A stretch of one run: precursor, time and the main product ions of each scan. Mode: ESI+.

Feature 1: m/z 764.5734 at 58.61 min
above 50% of base peak: 102.1275 | 10-50%: 184.0734, 264.2685 | below 10%: 185.0770, 186.0777, 187.0815, 236.2371, 252.2693, 282.2793, 378.2775, 387.2890

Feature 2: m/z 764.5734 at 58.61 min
above 50% of base peak: 184.0434, 378.3295, 584.6473 | 10-50%: 184.9962, 186.0038, 264.2844, 387.3886, 602.7183, 664.5580, 746.7075 | below 10%: 187.0031, 236.2881, 373.3159, 392.3995, 404.3820, 406.3875, 444.5341, 479.8079, 508.5514, 510.4045, 572.7849, 579.5981, 585.6072, 586.7772, 607.5845, 608.4050, 609.6083, 623.6286, 640.9081, 641.6522, 663.6497, 665.5427, 705.7686, 720.7396, 747.6521

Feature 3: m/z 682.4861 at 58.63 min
above 50% of base peak: 665.6329 | 10-50%: 442.4756, 562.7735, 584.6523, 626.5734, 664.7759 | below 10%: 223.2295, 280.2929, 293.3033, 311.3800, 377.9462, 382.3811, 398.3089, 446.6906, 451.6766, 478.6575, 502.6603, 509.2790, 532.7154, 537.7778, 540.3599, 558.7979, 575.7651, 578.7217, 595.6290, 602.8252, 622.8098, 635.7130, 638.7957, 646.5551, 647.6544, 648.6589, 659.9203, 663.8051, 666.4623, 673.6730

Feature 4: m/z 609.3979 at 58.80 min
above 50% of base peak: 497.2727, 553.3354 | 10-50%: 496.2697, 552.3332, 609.3986 | below 10%: 108.8661, 141.0604, 152.8207, 282.2807, 296.0476, 310.3097, 327.0573, 337.7450, 343.3315, 347.6668, 353.3550, 371.3663, 384.9574, 439.2043, 440.2061, 441.2096, 462.9134, 495.2696, 551.3141, 591.5836

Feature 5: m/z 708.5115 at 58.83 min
above 50% of base peak: 552.3324, 608.3951 | 10-50%: 495.2641, 496.2695, 551.3287, 607.3926, 664.4572 | below 10%: 126.0324, 131.1113, 146.0192, 153.0529, 184.0736, 185.0772, 220.0115, 265.9355, 266.1910, 311.9230, 372.3984, 424.4877, 440.1992, 498.1060

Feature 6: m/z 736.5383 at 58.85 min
above 50% of base peak: 184.0734 | 10-50%: 185.0770, 294.3156, 295.3187 | below 10%: 125.0000, 186.0776, 296.3218

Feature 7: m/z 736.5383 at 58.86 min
above 50% of base peak: 184.0122 | 10-50%: 185.0000, 294.3206, 295.3227, 663.5788 | below 10%: 186.0416, 497.5877, 607.5375, 719.9308

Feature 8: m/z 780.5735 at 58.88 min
above 50% of base peak: 392.3951, 393.3646, 394.3817, 639.7053 | 10-50%: 387.3817, 388.3691, 389.3657, 721.7346, 762.7388 | below 10%: 184.0547, 294.2740, 364.3529, 365.4105, 366.3687, 390.3767, 391.4074, 416.4146, 418.4580, 419.4010, 420.4099, 512.4152, 597.7299, 637.7238, 638.7728, 737.7255, 761.6718

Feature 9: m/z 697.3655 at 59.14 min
above 50% of base peak: 323.3436, 680.2712 | 10-50%: 305.3047, 339.9908 | below 10%: 193.2041, 209.2437, 322.3929, 678.6078

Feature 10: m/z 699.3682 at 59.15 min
above 50% of base peak: 323.3291, 325.2993, 682.3985 | 10-50%: 305.3309, 324.3102, 340.0822, 342.0212, 680.8511, 681.7632 | below 10%: 151.1300, 209.1332, 210.0181, 280.2807, 307.3419, 341.0211, 574.5397, 601.5769, 656.7456

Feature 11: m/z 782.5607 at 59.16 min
above 50% of base peak: 184.0734 | 10-50%: 146.9819, 577.5189, 599.5007 | below 10%: 124.9998, 265.2531, 441.2371, 467.2531, 578.5234, 600.5057, 723.4938, 782.5663

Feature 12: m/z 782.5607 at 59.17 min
above 50% of base peak: 723.5430 | 10-50%: 184.0195, 599.6174 | below 10%: 393.3601, 394.3417, 577.6357, 641.6696, 724.2451, 764.7997

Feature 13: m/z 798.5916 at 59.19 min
above 50% of base peak: 657.6473 | 10-50%: 183.9955, 656.7192, 738.6009 | below 10%: 185.0005, 614.6589, 615.6252, 655.7440, 737.6626, 739.5652, 755.6279

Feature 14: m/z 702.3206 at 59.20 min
above 50% of base peak: 339.2893, 702.3210 | 10-50%: 184.0735, 311.2583, 313.2739, 364.2611 | below 10%: 97.1009, 121.1011, 135.1168, 247.2422, 265.2524, 266.2844, 312.2614, 340.2927, 365.2646, 390.2768, 392.2928

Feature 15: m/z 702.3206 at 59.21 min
above 50% of base peak: 364.3025 | 10-50%: 339.3283, 390.3074, 392.3595, 684.6334 | below 10%: 311.3051, 313.2966, 561.6666

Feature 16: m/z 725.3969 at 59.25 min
above 50% of base peak: 364.2805, 600.6115, 666.6046, 681.5357 | 10-50%: 361.3212, 362.2823, 365.2926, 386.2709, 599.6150, 601.6120, 627.6248, 682.6520, 707.7329 | below 10%: 164.0070, 437.8669, 441.5057, 459.2902, 542.7082, 549.7346, 552.6814, 561.5467, 578.6783, 583.7512, 584.5565, 602.8289, 605.7080, 608.8095, 626.8251, 664.6937, 665.7803, 667.5527, 668.6531, 669.5451, 706.8950, 708.4818, 715.8860

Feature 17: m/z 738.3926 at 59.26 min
above 50% of base peak: 184.0735 | 10-50%: 120.9664, 146.9817, 164.0087, 185.0771, 186.0780, 361.2732, 441.2382, 695.4980 | below 10%: 162.0944, 174.1938, 188.0891, 245.2745, 269.1129, 280.3031, 293.2876, 300.8135, 304.3564, 321.0338, 346.2371, 378.2779, 400.2623, 455.8391, 575.5401, 597.5195, 604.6149, 614.5250, 679.4730, 682.4805

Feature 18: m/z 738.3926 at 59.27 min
above 50% of base peak: 378.2908, 695.5790 | 10-50%: 184.0549, 185.0818, 361.2862, 614.6526, 679.5557, 720.5516 | below 10%: 163.9742, 186.1177, 187.0436, 392.1473, 400.4157, 441.1723, 453.3509, 459.3553, 481.4490, 482.5695, 555.5700, 557.6713, 565.9038, 575.6655, 592.7509, 597.6655, 613.6643, 615.7342, 663.5851, 664.7504, 665.7271, 678.0704, 692.9786, 693.9261, 702.9017, 703.7810, 719.1929, 721.7303

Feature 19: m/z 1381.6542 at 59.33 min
above 50% of base peak: 1015.8811, 1016.9131, 1177.9812 | 10-50%: 838.5293, 1014.9021, 1176.9396, 1178.9595, 1321.8876 | below 10%: 634.1915, 730.4197, 782.9813, 796.6927, 812.7760, 813.6692, 814.8079, 815.8475, 969.0334, 1057.0956, 1069.9143, 1127.7839, 1323.1097, 1364.0782

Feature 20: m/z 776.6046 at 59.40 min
above 50% of base peak: 183.9988 | 10-50%: 184.9963, 392.2693, 635.6233, 732.5984, 733.5968 | below 10%: 185.9761, 385.2682, 415.3851, 511.5089, 591.7681, 613.7590, 634.6872, 651.6589, 652.6144, 653.6570, 678.6709, 731.6065, 758.6513

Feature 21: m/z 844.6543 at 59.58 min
above 50% of base peak: 659.6998 | 10-50%: 183.9811, 785.6674, 786.7034 | below 10%: 550.3364, 661.6703, 703.7308, 721.5973, 746.6375, 784.6656, 801.6587, 826.9722

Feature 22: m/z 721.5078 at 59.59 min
above 50% of base peak: 184.0734 | 10-50%: 185.0770, 371.0468 | below 10%: 95.0851, 109.1012, 124.9999, 186.0777, 580.5375

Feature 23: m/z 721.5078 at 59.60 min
above 50% of base peak: 184.0250, 371.0943, 580.6422 | 10-50%: 185.0089, 579.6932 | below 10%: 185.9935, 365.4494, 479.4867, 480.4335, 482.5439, 597.6356, 663.6916, 703.7744, 704.7198

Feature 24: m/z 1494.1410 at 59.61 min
above 50% of base peak: 605.6537, 606.6787, 607.6979, 734.7007, 747.7465, 760.6685 | 10-50%: 719.7432, 720.7421, 733.8206, 746.6588, 748.7811, 761.8219, 774.7926, 775.7993 | below 10%: 706.8479, 718.7128, 732.8326, 735.8466, 745.0321, 750.8912, 758.8934, 762.6168, 776.7955, 786.8932, 787.6897, 788.8417, 836.7588, 837.6312, 917.6332, 943.8398, 944.4991, 945.7554, 957.9269, 1013.9045, 1352.9517, 1435.1976

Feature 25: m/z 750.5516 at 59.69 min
above 50% of base peak: 184.0430, 609.6608 | 10-50%: 185.0456, 364.2913, 387.4244, 390.3348, 607.6832, 608.7006, 626.6683, 707.5772 | below 10%: 186.0578, 359.4257, 361.3127, 365.4446, 392.3906, 412.4401, 565.6981, 604.7332, 605.8445, 606.6942, 625.6204, 691.4836, 732.6337

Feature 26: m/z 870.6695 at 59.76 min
above 50% of base peak: 685.6866 | 10-50%: 729.8109, 810.7264, 811.7701, 812.7665 | below 10%: 184.0949, 232.0516, 310.0529, 415.7592, 478.5305, 487.6697, 504.6724, 577.6823, 591.8935, 600.3453, 605.9937, 606.8284, 645.2371, 645.9304, 676.8683, 683.8497, 686.3192, 687.2044, 687.8376, 716.7274, 728.6973, 730.5289, 744.8500, 747.7845, 749.7270, 827.7948, 829.0576, 840.2122, 843.6888, 852.8146, 853.7639

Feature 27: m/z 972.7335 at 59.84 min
above 50% of base peak: 630.7266, 954.7815 | 10-50%: 648.7726 | below 10%: 612.8287, 775.8560, 792.9531, 810.8556, 832.2428, 912.6565, 955.5348

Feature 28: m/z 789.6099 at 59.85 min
above 50% of base peak: 184.0735 | 10-50%: 185.0770, 186.0779 | below 10%: 120.9659, 124.9999, 146.9818, 164.0089, 167.9799, 185.9902, 187.0812, 262.2531, 264.2689, 329.2440, 343.1950, 441.2379, 443.2545, 506.2621, 508.2765, 607.5093, 649.5182, 731.4977, 747.4891

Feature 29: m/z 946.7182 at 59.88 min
above 50% of base peak: 264.2685 | 10-50%: 184.0735, 282.2791 | below 10%: 220.8426, 252.2679, 257.1075, 277.8406, 312.3152, 352.4283, 361.0612, 586.5917, 594.1883, 600.5620, 604.6041, 609.3940, 684.5762, 763.4517, 828.1525, 884.9540

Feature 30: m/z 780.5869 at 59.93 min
above 50% of base peak: 639.6371 | 10-50%: 388.3534, 390.3361, 392.3519, 393.3513, 394.3445, 762.7021 | below 10%: 264.2536, 265.2661, 387.3770, 389.3426, 391.4152, 421.4788, 597.6033, 598.8387, 599.7064, 600.7087, 611.6253, 617.7158, 721.6263, 761.6918

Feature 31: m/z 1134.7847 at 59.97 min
above 50% of base peak: 630.7379, 971.7956, 972.8026, 1116.8420 | 10-50%: 648.7038, 792.7321, 970.8928, 973.8970 | below 10%: 498.5196, 687.5121, 954.8711

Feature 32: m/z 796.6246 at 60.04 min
above 50% of base peak: 183.9998, 655.6630, 737.5610 | 10-50%: 613.5925 | below 10%: 184.9955, 482.4133, 527.4709, 738.2560, 752.5151, 778.7754

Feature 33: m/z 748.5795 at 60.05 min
above 50% of base peak: 607.7058 | 10-50%: 184.0461, 606.7664 | below 10%: 185.0442, 364.3578, 605.7167, 624.7017

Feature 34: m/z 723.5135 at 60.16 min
above 50% of base peak: 184.0735 | 10-50%: 146.9818, 185.0769, 186.0778 | below 10%: 95.0853, 98.9841, 124.9998, 187.0804, 577.5255, 598.5504

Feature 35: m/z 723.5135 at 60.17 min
above 50% of base peak: 184.0070, 599.6533 | 10-50%: 185.0278, 186.0579, 598.7617, 664.6019, 706.6444 | below 10%: 187.0943, 467.5693, 483.5601, 566.1049, 577.0902, 577.6940, 580.2531, 581.7755, 582.6721, 608.5616, 625.8007, 663.6866, 665.7560, 667.6176, 677.0286, 678.6431, 679.7346, 680.7234, 705.0733, 705.9716

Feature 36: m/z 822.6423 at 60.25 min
above 50% of base peak: 681.6545 | 10-50%: 183.9892, 763.6082 | below 10%: 184.9433, 639.6208, 682.3984

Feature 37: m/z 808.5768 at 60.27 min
above 50% of base peak: 184.0735 | 10-50%: 146.9820, 625.5147, 749.5005, 808.5786 | below 10%: 124.9998, 264.2689, 467.2545, 603.5347, 624.5685, 748.5626, 749.6232

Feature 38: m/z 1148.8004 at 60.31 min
above 50% of base peak: 504.4355, 967.9733, 985.7662, 1131.3374 | 10-50%: 375.2267, 536.1859, 630.6799, 647.1954, 649.9860, 666.5055, 742.7852, 782.7067, 790.9354, 806.7851, 824.8494, 826.1710, 866.7173, 873.6689, 894.4474, 896.7309, 986.9631, 1042.3822, 1113.0594 | below 10%: 293.2101, 402.3436, 521.3888, 932.6406

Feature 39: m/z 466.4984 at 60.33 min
above 50% of base peak: 448.4729 | 10-50%: 407.4225 | below 10%: 123.1122, 144.1045, 155.1531, 156.1520, 158.1879, 167.8951, 179.1935, 187.1211, 213.2267, 257.3180, 281.1935, 283.1265, 295.3462, 296.3234, 309.3558, 322.3074, 324.3660, 325.2780, 337.7770, 349.2694, 357.4319, 364.9782, 368.4037, 390.8003, 396.6526, 406.4908, 408.4419, 410.4403, 420.8225, 423.4047, 424.4010, 431.7765, 458.2653

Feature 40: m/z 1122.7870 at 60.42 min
above 50% of base peak: 618.7334, 1104.8284 | 10-50%: 942.8387, 960.8942 | below 10%: 264.1447, 600.7500, 619.6326, 636.7478, 780.7118, 798.8654, 959.9340, 1105.7896

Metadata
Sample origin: Homo sapiens
MS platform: LTQ Orbitrap Velos
Preparation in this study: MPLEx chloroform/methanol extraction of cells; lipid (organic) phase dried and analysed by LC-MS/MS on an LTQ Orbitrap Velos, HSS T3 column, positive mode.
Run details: treatment: icMERS-CoV infection; time: 36 h; method: lipidomics LC-MS/MS, positive mode, HSS T3, LTQ Orbitrap Velos; material: primary lung fibroblasts
Project: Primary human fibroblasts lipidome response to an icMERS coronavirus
